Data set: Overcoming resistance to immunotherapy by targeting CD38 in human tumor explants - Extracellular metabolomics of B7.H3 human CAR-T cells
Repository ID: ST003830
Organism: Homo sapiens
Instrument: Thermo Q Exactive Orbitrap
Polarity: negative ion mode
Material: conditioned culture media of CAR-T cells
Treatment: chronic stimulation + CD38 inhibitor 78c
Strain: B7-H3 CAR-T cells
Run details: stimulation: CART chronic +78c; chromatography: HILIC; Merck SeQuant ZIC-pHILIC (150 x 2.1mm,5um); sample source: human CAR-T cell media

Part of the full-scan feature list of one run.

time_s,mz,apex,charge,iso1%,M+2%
627,340.125,1.0e6,-,-,-
627,363.037,8.0e5,-,-,-
627,377.017,6.3e5,-,-,-
627,191.027,6.2e5,-,-,-
627,228.051,5.3e5,-,-,-
627,258.038,5.2e5,-,-,-
627,251.017,3.9e5,-,-,-
627,362.041,3.7e5,-,-,-
627,383.065,3.6e5,-,-,-
628,152.980,1.7e6,-,-,-
628,487.020,1.2e6,1,21,-
628,441.049,9.4e5,1,21,-
628,505.030,8.6e5,1,17,-
628,361.038,6.0e5,-,-,-
628,147.034,4.1e5,-,-,-
628,304.989,3.4e5,-,-,-
628,486.023,3.1e5,-,-,-
628,418.043,2.8e5,-,-,-
628,637.048,2.6e5,-,-,-
629,294.993,2.2e6,1,6,-
629,120.012,1.4e6,-,-,-
629,217.016,1.3e6,-,-,-
629,343.028,8.8e5,1,21,-
629,96.977,8.5e5,-,-,-
629,381.048,6.6e5,-,-,-
629,213.001,5.6e5,-,-,-
629,559.059,5.3e5,-,-,-
629,520.989,4.5e5,-,-,-
629,216.019,4.3e5,-,-,-
629,319.047,3.0e5,-,-,-
629,439.012,2.7e5,-,-,-
630,405.028,1.4e6,-,-,-
630,245.030,1.1e6,1,11,-
630,130.998,8.0e5,-,-,-
630,281.027,6.1e5,-,-,-
630,108.045,6.1e5,-,-,-
630,147.036,5.9e5,-,-,-
630,293.996,5.7e5,-,-,-
630,129.024,4.8e5,-,-,-
630,129.038,4.1e5,-,-,-
630,251.003,3.4e5,-,-,-
630,446.074,2.8e5,-,-,-
630,273.072,2.7e5,-,-,-
632,423.039,1.6e6,-,-,-
632,475.007,3.7e5,-,-,-
632,116.983,3.5e5,-,-,-
633,83.014,2.1e6,-,-,-
633,73.029,1.8e6,-,-,-
633,102.027,1.3e6,-,-,-
633,95.980,1.2e6,-,-,-
633,502.979,7.0e5,1,21,-
633,294.082,3.7e5,-,-,-
633,74.007,3.1e5,-,-,-
634,425.002,2.0e6,1,18,-
634,443.013,1.4e6,-,-,-
634,453.025,1.3e6,1,15,-
634,501.022,1.1e6,-,-,-
634,431.043,8.7e5,-,-,-
634,387.053,7.7e5,-,-,-
634,239.027,7.0e5,-,-,-
634,471.036,5.2e5,-,-,-
634,369.043,3.7e5,-,-,-
634,413.033,3.2e5,-,-,-
634,342.990,2.7e5,-,-,-
634,503.017,2.6e5,-,-,-
635,191.028,8.1e5,-,-,-
635,74.007,5.3e5,-,-,-
635,276.972,5.2e5,-,-,-
635,147.024,4.9e5,-,-,-
635,439.029,3.7e5,-,-,-
635,249.026,3.2e5,-,-,-
635,449.053,3.1e5,-,-,-
635,421.038,2.6e5,-,-,-
636,151.984,2.6e6,-,-,-
636,358.975,1.3e6,-,-,-
636,240.015,1.0e6,-,-,-
636,399.041,5.2e5,-,-,-
636,117.997,4.7e5,-,-,-
636,265.056,4.3e5,-,-,-
636,100.012,3.9e5,-,-,-
636,117.036,3.3e5,-,-,-
636,417.051,3.1e5,-,-,-
636,243.008,2.9e5,-,-,-
637,406.031,2.6e6,-,-,-
637,424.041,1.4e6,-,-,-
637,242.030,6.0e5,-,-,-
637,456.952,5.3e5,-,-,-
637,330.952,5.1e5,-,-,-
637,310.978,4.9e5,-,-,-
637,397.043,4.8e5,-,-,-
637,629.698,4.7e5,-,-,-
637,233.077,3.3e5,-,-,-
637,208.046,2.9e5,-,-,-
637,230.967,2.9e5,-,-,-
638,377.016,6.1e5,-,-,-
638,434.970,5.7e5,-,-,-
638,175.984,5.0e5,-,-,-
638,423.022,4.7e5,-,-,-
638,341.072,4.5e5,-,-,-
640,296.982,2.0e6,-,-,-
640,394.959,2.0e6,-,-,-
640,314.992,6.8e5,-,-,-
641,229.011,1.5e6,-,-,-
641,245.006,9.2e5,-,-,-
641,295.985,6.5e5,-,-,-
641,304.991,6.1e5,-,-,-
641,393.962,5.8e5,-,-,-
641,245.971,4.0e5,-,-,-
641,410.919,3.6e5,-,-,-
641,223.024,3.4e5,-,-,-
642,326.988,6.8e5,-,-,-
642,175.946,6.3e5,-,-,-
642,176.998,3.1e5,-,-,-
642,256.917,3.0e5,-,-,-
643,488.876,2.5e6,-,-,-
643,412.869,8.3e5,-,-,-
643,84.009,7.5e5,-,-,-
643,634.746,6.4e5,-,-,-
643,237.902,5.8e5,-,-,-
643,360.876,5.2e5,-,-,-
643,86.025,5.1e5,-,-,-
643,156.936,4.2e5,-,-,-
643,220.942,3.2e5,-,-,-
643,312.093,3.2e5,-,-,-
643,352.890,2.9e5,-,-,-
644,610.801,2.7e6,-,-,-
644,586.854,1.6e6,-,-,-
644,316.868,1.5e6,-,-,-
644,496.862,1.3e6,-,-,-
644,397.889,1.1e6,-,-,-
644,684.833,1.0e6,-,-,-
644,474.812,8.5e5,-,-,-
644,134.943,8.1e5,-,-,-
644,539.055,5.7e5,-,-,-
644,308.057,4.9e5,-,-,-
644,108.045,4.8e5,-,-,-
644,238.899,3.1e5,-,-,-
644,274.140,2.8e5,-,-,-
644,296.894,2.6e5,-,-,-
645,146.046,1.6e6,-,-,-
645,652.756,9.2e5,-,-,-
645,202.932,7.4e5,-,-,-
645,330.879,7.3e5,-,-,-
645,732.724,7.0e5,-,-,-
645,436.827,5.7e5,-,-,-
645,256.910,4.8e5,-,-,-
645,260.088,4.4e5,-,-,-
645,526.832,3.5e5,-,-,-
645,637.034,2.9e5,-,-,-
645,706.814,2.8e5,-,-,-
647,343.102,2.8e6,1,12,-
647,132.946,2.2e6,-,-,-
647,198.917,2.0e6,-,-,-
647,176.929,1.7e6,-,-,-
647,510.859,1.3e6,-,-,-
647,394.846,1.0e6,-,-,-
647,441.079,9.4e5,-,-,-
647,172.025,7.7e5,-,-,-
647,232.902,7.0e5,-,-,-
647,608.835,6.1e5,-,-,-
647,228.027,5.5e5,-,-,-
647,782.811,4.8e5,-,-,-
647,432.856,4.4e5,-,-,-
647,618.787,4.4e5,-,-,-
647,154.998,3.8e5,-,-,-
647,280.909,3.5e5,-,-,-
647,122.966,3.5e5,-,-,-
647,80.964,3.2e5,-,-,-
647,187.001,3.1e5,-,-,-
647,392.904,2.6e5,-,-,-
648,314.880,1.7e6,-,-,-
648,140.976,1.4e6,-,-,-
648,356.999,1.1e6,-,-,-
648,131.046,8.8e5,-,-,-
648,255.912,7.9e5,-,-,-
648,110.024,7.4e5,-,-,-
648,246.128,6.1e5,-,-,-
648,538.818,5.9e5,-,-,-
648,300.909,4.6e5,-,-,-
648,554.779,4.5e5,-,-,-
648,296.869,4.3e5,-,-,-
648,495.866,3.3e5,-,-,-
648,78.961,3.1e5,-,-,-
648,880.789,2.9e5,-,-,-
649,311.037,1.8e6,-,-,-
649,103.003,8.3e5,-,-,-
649,428.856,6.7e5,-,-,-
649,234.913,6.7e5,-,-,-
649,96.994,5.3e5,-,-,-
649,416.841,4.5e5,-,-,-
649,140.035,2.9e5,-,-,-
649,313.033,2.6e5,-,-,-
650,333.059,1.1e6,-,-,-
650,118.951,8.4e5,-,-,-
650,274.980,7.5e5,-,-,-
650,181.071,3.4e5,-,-,-
650,136.949,3.1e5,-,-,-
650,261.025,3.0e5,-,-,-
650,278.036,2.9e5,-,-,-
650,611.801,2.7e5,-,-,-
651,129.038,1.1e6,-,-,-
651,142.014,4.0e5,-,-,-
651,179.046,3.4e5,-,-,-
651,133.008,3.2e5,-,-,-
652,132.030,9.6e5,-,-,-
652,221.060,6.3e5,-,-,-
652,376.020,6.3e5,-,-,-
652,534.803,6.1e5,-,-,-
652,136.962,5.2e5,-,-,-
652,236.041,5.2e5,-,-,-
652,230.991,4.7e5,-,-,-
652,200.943,2.9e5,-,-,-
652,206.030,2.7e5,-,-,-
653,377.016,2.7e6,1,11,-
653,282.966,2.2e6,-,-,-
653,349.021,1.5e6,1,13,-
653,238.976,1.4e6,-,-,-
653,274.024,1.4e6,-,-,-
653,318.015,1.1e6,-,-,-
653,332.030,9.3e5,-,-,-
653,281.970,7.8e5,-,-,-
653,363.001,7.5e5,-,-,-
653,461.043,6.3e5,-,-,-
653,305.032,5.9e5,-,-,-
653,216.051,5.9e5,-,-,-
653,337.088,5.3e5,-,-,-
653,106.022,5.3e5,-,-,-
653,350.041,5.0e5,-,-,-
653,135.945,4.8e5,-,-,-
653,394.031,4.7e5,-,-,-
653,532.840,4.4e5,-,-,-
653,237.980,4.1e5,-,-,-
653,441.068,4.1e5,-,-,-
653,170.046,4.0e5,-,-,-
653,291.083,3.9e5,-,-,-
653,189.004,3.4e5,-,-,-
653,380.943,2.9e5,-,-,-
653,428.028,2.9e5,-,-,-
655,351.037,2.3e6,1,13,-
655,395.027,2.1e6,1,17,-
655,429.024,1.1e6,-,-,-
655,363.068,9.7e5,1,22,-
655,443.034,8.2e5,-,-,-
655,243.062,7.3e5,-,-,-
655,159.029,7.0e5,-,-,-
655,312.977,6.1e5,-,-,-
655,458.852,4.7e5,-,-,-
655,321.027,3.4e5,-,-,-
655,632.782,2.9e5,-,-,-
655,363.037,2.8e5,-,-,-
655,410.954,2.7e5,-,-,-
655,302.051,2.6e5,-,-,-
656,321.063,1.9e6,1,13,35
656,279.072,1.6e6,1,12,-
656,299.014,9.1e5,-,-,-
656,285.018,8.0e5,-,-,-
656,215.032,7.5e5,-,-,-
656,205.052,6.6e5,-,-,-
656,434.864,3.5e5,-,-,-
656,348.025,3.4e5,-,-,-
656,359.119,3.4e5,-,-,-
656,221.012,3.0e5,-,-,-
656,213.051,2.8e5,-,-,-
656,112.999,2.6e5,-,-,-
657,345.057,2.3e6,1,16,-
657,273.072,1.6e6,1,12,-
657,364.057,1.3e6,-,-,-
657,196.894,1.1e6,-,-,-
657,141.019,1.0e6,-,-,-
657,427.053,7.3e5,-,-,-
657,193.035,7.3e5,-,-,-
657,397.079,7.2e5,-,-,-
657,162.049,6.6e5,-,-,-
657,201.037,5.2e5,-,-,-
657,320.067,4.8e5,-,-,-
657,316.954,4.0e5,-,-,-
657,117.036,3.0e5,-,-,-
657,454.838,2.6e5,-,-,-
657,567.181,2.6e5,-,-,-
657,511.110,2.6e5,-,-,-
658,278.051,1.3e6,-,-,-
658,379.068,1.0e6,-,-,-
658,200.986,8.9e5,-,-,-
658,252.924,4.8e5,-,-,-
658,108.045,4.7e5,-,-,-
658,283.029,4.3e5,-,-,-
658,259.045,3.1e5,-,-,-
658,257.041,3.0e5,-,-,-
658,293.051,2.9e5,-,-,-
658,230.996,2.8e5,-,-,-
658,236.987,2.7e5,-,-,-
659,261.007,2.0e6,1,9,-
659,289.032,1.7e6,1,8,-
659,140.983,1.5e6,-,-,-
659,170.993,7.5e5,-,-,-
659,142.998,7.3e5,-,-,-
659,469.203,6.9e5,1,25,-
659,259.056,6.5e5,-,-,-
659,387.009,4.5e5,-,-,-
659,279.035,4.3e5,-,-,-
659,727.067,3.5e5,-,-,-
659,316.937,3.4e5,-,-,-
659,330.952,2.8e5,-,-,-
659,187.024,2.8e5,-,-,-
659,124.988,2.7e5,-,-,-
660,629.089,1.5e6,1,15,-
660,218.030,7.8e5,-,-,-
660,461.057,5.2e5,-,-,-
660,348.093,2.8e5,-,-,-
662,245.030,1.3e6,1,13,-
662,185.009,9.7e5,-,-,-
662,257.030,4.9e5,-,-,-
662,201.004,3.5e5,-,-,-
662,114.019,3.2e5,-,-,-
662,117.036,3.2e5,-,-,-
662,213.040,2.6e5,-,-,-
663,395.063,1.7e6,1,16,-
663,136.033,1.5e6,-,-,-
663,319.030,1.4e6,1,15,-
663,149.009,8.7e5,-,-,-
663,362.083,6.5e5,-,-,-
663,305.062,5.9e5,-,-,-
663,394.067,4.7e5,-,-,-
663,651.071,4.6e5,-,-,-
663,749.050,4.0e5,-,-,-
663,186.004,3.4e5,-,-,-
663,260.040,3.1e5,-,-,-
663,380.063,2.8e5,-,-,-
664,477.068,1.2e6,1,18,-
664,553.092,5.0e5,-,-,-
664,247.045,4.3e5,-,-,-
664,867.279,3.8e5,-,-,-
664,371.025,3.7e5,-,-,-
664,307.030,3.7e5,-,-,-
664,249.061,3.2e5,-,-,-
664,260.909,2.6e5,-,-,-
664,287.136,2.6e5,-,-,-
665,425.038,2.5e6,1,16,-
665,131.082,2.4e6,-,-,-
665,267.107,7.0e5,1,15,-
665,217.035,5.4e5,-,-,-
665,371.134,5.1e5,-,-,-
665,135.023,5.0e5,-,-,-
665,439.130,4.0e5,-,-,-
665,146.993,3.9e5,-,-,-
665,769.302,3.6e5,1,47,-
665,476.072,3.3e5,-,-,-
665,381.048,3.1e5,-,-,-
665,493.063,2.7e5,-,-,-
666,406.031,8.8e5,-,-,-
666,671.322,6.6e5,1,32,-
666,455.115,5.8e5,-,-,-
666,143.107,3.0e5,-,-,-
666,183.029,2.7e5,-,-,-
666,215.114,2.7e5,-,-,-
667,392.015,1.1e6,-,-,-
667,123.902,3.1e5,-,-,-
667,317.146,3.0e5,-,-,-
667,335.136,2.9e5,-,-,-
667,365.016,2.8e5,-,-,-
668,124.040,1.3e6,-,-,-
668,304.991,4.4e5,-,-,-
670,469.063,1.3e6,1,24,-
670,135.034,1.1e6,-,-,-
670,306.051,4.3e5,-,-,-
670,161.026,3.2e5,-,-,-
671,379.032,2.2e6,-,-,-
671,543.178,1.9e6,1,22,-
671,279.052,1.3e6,1,12,-
671,328.937,1.3e6,-,-,-
671,641.157,1.2e6,1,22,-
671,378.036,5.5e5,-,-,-
671,217.119,4.7e5,-,-,-
671,663.139,4.4e5,-,-,-
671,468.067,3.3e5,-,-,-
671,173.129,2.8e5,-,-,-
672,307.047,1.5e6,-,-,-
672,326.973,1.3e6,-,-,-
672,145.098,1.1e6,-,-,-
672,105.757,4.5e5,-,-,-
672,405.127,3.9e5,-,-,-
672,152.986,3.9e5,-,-,-
672,494.058,3.8e5,-,-,-
673,129.019,2.2e6,-,-,-
673,350.041,7.6e5,-,-,-
673,308.154,2.8e5,-,-,-
674,113.024,2.8e6,-,-,-
674,415.036,2.8e6,1,16,5
674,437.018,1.4e6,1,15,-
674,456.992,1.2e6,1,20,28
674,422.984,6.4e5,-,-,-
674,135.012,5.1e5,-,-,-
674,380.035,3.2e5,-,-,-
674,422.925,3.0e5,-,-,-
675,351.037,2.4e6,1,13,-
675,228.996,1.6e6,-,-,-
675,157.011,1.0e6,-,-,-
675,135.038,4.0e5,-,-,-
675,72.993,2.8e5,-,-,-
677,289.115,1.1e6,1,14,-
